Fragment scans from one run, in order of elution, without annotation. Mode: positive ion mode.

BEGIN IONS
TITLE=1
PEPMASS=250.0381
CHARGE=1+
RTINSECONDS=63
74.0447 42
80.0514 49
229.0012 100
247.0128 54
END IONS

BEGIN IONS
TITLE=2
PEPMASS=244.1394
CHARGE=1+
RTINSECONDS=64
101.0090 8
119.0191 100
137.0295 70
142.0350 60
160.0457 36
161.0659 93
179.0764 90
184.0817 7
202.0928 4
224.0602 3
END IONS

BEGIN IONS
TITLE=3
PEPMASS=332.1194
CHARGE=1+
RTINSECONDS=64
54.2750 73
58.5908 62
59.8563 68
60.1445 64
64.4737 66
70.4150 72
86.6087 79
91.7145 74
92.1548 100
113.9725 88
119.7964 76
154.4924 80
249.3488 89
307.6995 96
END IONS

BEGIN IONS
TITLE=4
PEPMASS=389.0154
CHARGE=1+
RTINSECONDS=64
104.9929 100
309.1692 63
END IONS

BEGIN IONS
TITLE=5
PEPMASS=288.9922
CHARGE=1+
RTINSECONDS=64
52.0618 38
64.9782 100
104.9926 88
199.7721 58
229.0015 72
END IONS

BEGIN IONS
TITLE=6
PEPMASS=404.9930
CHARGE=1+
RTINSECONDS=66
51.4596 59
66.2173 74
66.7980 76
84.3914 76
104.9927 100
108.6614 71
268.5614 80
313.4088 81
352.4514 76
400.8453 76
END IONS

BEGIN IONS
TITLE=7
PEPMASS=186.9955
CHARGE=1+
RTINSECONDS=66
66.0247 6
87.0136 7
104.9927 100
137.9304 8
167.8249 8
END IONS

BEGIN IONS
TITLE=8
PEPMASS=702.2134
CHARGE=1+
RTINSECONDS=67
51.8398 66
55.2660 67
60.2542 94
65.1294 81
94.5589 87
138.6372 87
157.2810 85
411.3630 100
640.1332 98
688.5670 98
END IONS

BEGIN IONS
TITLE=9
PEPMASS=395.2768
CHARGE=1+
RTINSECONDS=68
97.1114 30
99.8743 30
295.3384 38
395.2773 100
END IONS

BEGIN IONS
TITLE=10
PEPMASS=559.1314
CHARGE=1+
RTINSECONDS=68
62.8050 63
63.2322 73
68.2693 80
71.2955 94
92.1552 91
110.1916 90
127.0483 89
148.2341 100
172.5365 96
473.7029 81
END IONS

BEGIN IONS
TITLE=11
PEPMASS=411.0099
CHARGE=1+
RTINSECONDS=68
58.9521 31
69.0493 33
104.9927 100
159.1249 35
251.0138 44
END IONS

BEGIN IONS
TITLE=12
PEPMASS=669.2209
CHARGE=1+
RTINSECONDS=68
59.0613 89
64.9545 78
73.9426 71
200.8120 86
212.0199 81
418.0089 91
643.1016 100
END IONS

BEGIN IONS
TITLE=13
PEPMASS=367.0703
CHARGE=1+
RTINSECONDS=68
51.9885 68
276.1278 92
292.2723 100
352.1236 93
END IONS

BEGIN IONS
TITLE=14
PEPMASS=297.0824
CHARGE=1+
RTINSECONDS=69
50.9669 3
63.9011 3
73.0477 6
91.0580 28
95.9155 4
99.9967 3
191.9258 3
223.7820 4
225.0430 14
249.0877 4
265.0212 4
266.9991 23
281.0503 32
283.0303 100
END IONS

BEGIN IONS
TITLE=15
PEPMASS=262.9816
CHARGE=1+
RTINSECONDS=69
94.0079 10
101.0088 15
104.9928 63
119.0191 100
137.0295 61
161.0660 86
179.0519 13
179.0763 80
END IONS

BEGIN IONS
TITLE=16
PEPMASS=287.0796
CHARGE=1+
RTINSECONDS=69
56.0393 48
64.9102 57
104.9928 63
194.0236 71
227.0227 93
227.0422 100
248.1183 75
END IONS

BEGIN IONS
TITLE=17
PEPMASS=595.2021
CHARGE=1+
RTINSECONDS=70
59.0613 94
80.9240 73
96.4922 92
198.0596 82
490.6263 100
END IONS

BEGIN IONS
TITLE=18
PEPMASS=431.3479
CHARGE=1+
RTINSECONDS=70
53.5352 81
64.9784 77
68.0691 83
90.7552 76
96.2745 78
97.6780 88
109.7067 73
122.5761 87
165.8616 100
329.5057 92
END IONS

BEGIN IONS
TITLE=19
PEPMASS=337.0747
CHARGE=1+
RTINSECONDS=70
51.8583 2
63.6572 3
74.9507 3
82.4041 3
86.8446 3
249.1909 3
337.0750 100
END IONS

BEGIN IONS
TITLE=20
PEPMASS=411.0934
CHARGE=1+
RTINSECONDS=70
74.0749 2
104.8587 2
104.9926 3
168.8750 2
243.9488 2
324.7961 2
411.0935 100
END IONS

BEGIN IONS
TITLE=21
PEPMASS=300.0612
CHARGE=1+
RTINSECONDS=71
91.0579 2
131.9363 1
211.9017 1
211.9496 1
267.9997 1
282.0523 5
283.0296 2
284.0281 9
286.0287 12
300.0621 100
END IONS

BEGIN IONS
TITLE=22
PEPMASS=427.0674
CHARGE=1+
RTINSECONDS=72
54.6719 78
65.1264 70
72.1130 100
72.4761 76
81.6445 90
85.3955 81
87.3492 92
200.6441 93
222.3431 89
261.7740 90
334.4038 93
END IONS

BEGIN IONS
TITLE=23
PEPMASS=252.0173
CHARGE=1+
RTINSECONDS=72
63.9769 7
85.0997 6
147.8778 7
150.0465 13
152.8582 8
167.0556 48
168.0554 100
210.1039 23
229.0011 53
229.0201 10
230.9989 15
247.0117 29
END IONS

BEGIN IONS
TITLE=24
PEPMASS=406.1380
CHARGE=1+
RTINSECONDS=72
58.6985 72
89.1937 88
102.6471 95
130.9628 86
148.8138 90
154.3408 83
289.6283 100
END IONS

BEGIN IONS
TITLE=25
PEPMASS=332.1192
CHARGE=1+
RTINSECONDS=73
74.9632 28
89.9291 34
223.0639 100
230.0001 34
END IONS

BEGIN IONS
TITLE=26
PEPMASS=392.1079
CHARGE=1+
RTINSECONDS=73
58.9848 19
73.0475 22
75.9229 22
91.0579 100
98.9512 21
193.0947 27
224.0647 36
225.0614 42
226.0436 40
227.0391 27
228.0415 38
302.0593 41
304.3400 22
END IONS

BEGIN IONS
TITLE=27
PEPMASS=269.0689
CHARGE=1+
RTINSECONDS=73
63.0214 8
79.0350 8
104.9928 73
167.0554 40
227.0221 100
227.0419 17
229.0012 50
247.0115 25
END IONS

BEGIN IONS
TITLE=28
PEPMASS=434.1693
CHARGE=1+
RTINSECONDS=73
57.9903 65
62.9826 77
91.0580 100
181.0449 84
212.0215 83
END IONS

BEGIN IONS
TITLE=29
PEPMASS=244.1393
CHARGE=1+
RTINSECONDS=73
86.0072 3
101.0091 9
119.0192 100
137.0295 75
142.0351 69
160.0457 35
161.0412 4
161.0658 88
179.0765 86
184.0820 5
END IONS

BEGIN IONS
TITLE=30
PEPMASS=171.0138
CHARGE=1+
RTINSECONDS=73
72.0453 83
77.8970 50
89.0718 100
136.8754 48
171.0152 82
END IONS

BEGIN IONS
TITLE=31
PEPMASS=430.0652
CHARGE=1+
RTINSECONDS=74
56.0697 82
63.9549 80
91.0577 73
299.9334 100
END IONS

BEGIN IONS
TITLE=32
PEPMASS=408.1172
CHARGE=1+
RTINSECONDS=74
73.0476 23
91.0579 100
146.9083 8
199.9366 8
342.9979 26
344.9763 26
356.8576 9
359.0277 80
END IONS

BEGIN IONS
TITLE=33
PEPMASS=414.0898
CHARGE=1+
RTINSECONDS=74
91.0580 36
108.8801 13
173.9887 14
380.1184 16
414.0910 100
END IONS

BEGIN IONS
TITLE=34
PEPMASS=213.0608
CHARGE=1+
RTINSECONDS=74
52.4505 36
53.7327 38
58.0941 33
70.0121 46
70.6392 31
74.6827 40
94.6254 48
123.2333 41
166.3320 41
171.0139 87
171.0321 100
END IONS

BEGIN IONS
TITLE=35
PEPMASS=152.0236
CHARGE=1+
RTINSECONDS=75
55.5762 74
58.4905 78
66.6777 79
77.3307 92
88.8330 80
113.4928 99
119.2155 95
132.2123 87
137.4890 100
END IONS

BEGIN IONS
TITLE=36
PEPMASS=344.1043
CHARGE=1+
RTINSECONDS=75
55.3074 14
63.2971 11
76.5976 14
82.7476 14
85.6530 13
89.3587 10
122.9669 11
124.8580 12
133.5989 13
160.2999 12
302.0591 100
END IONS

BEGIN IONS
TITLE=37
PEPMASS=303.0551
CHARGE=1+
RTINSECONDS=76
153.9203 50
182.1758 43
261.0308 72
303.0573 100
END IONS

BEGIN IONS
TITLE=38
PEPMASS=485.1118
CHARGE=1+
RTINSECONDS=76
145.1272 80
189.8858 87
312.1516 78
349.8482 78
386.0613 100
425.8484 82
485.1097 91
END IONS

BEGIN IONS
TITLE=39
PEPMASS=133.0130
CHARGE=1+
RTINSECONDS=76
86.0975 80
87.1004 100
END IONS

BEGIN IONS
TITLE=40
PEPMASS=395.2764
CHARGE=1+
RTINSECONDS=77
52.9679 10
105.1022 10
365.0595 12
395.2767 100
END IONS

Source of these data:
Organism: Homo sapiens
Instrument: Thermo Scientific Q Exactive Orbitrap
Method: lipidomics positive mode
Treatment: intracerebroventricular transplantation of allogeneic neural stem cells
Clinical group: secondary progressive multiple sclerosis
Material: cerebrospinal fluid
Time: run-in end (before transplantation)
Sample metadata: time group: REND
Data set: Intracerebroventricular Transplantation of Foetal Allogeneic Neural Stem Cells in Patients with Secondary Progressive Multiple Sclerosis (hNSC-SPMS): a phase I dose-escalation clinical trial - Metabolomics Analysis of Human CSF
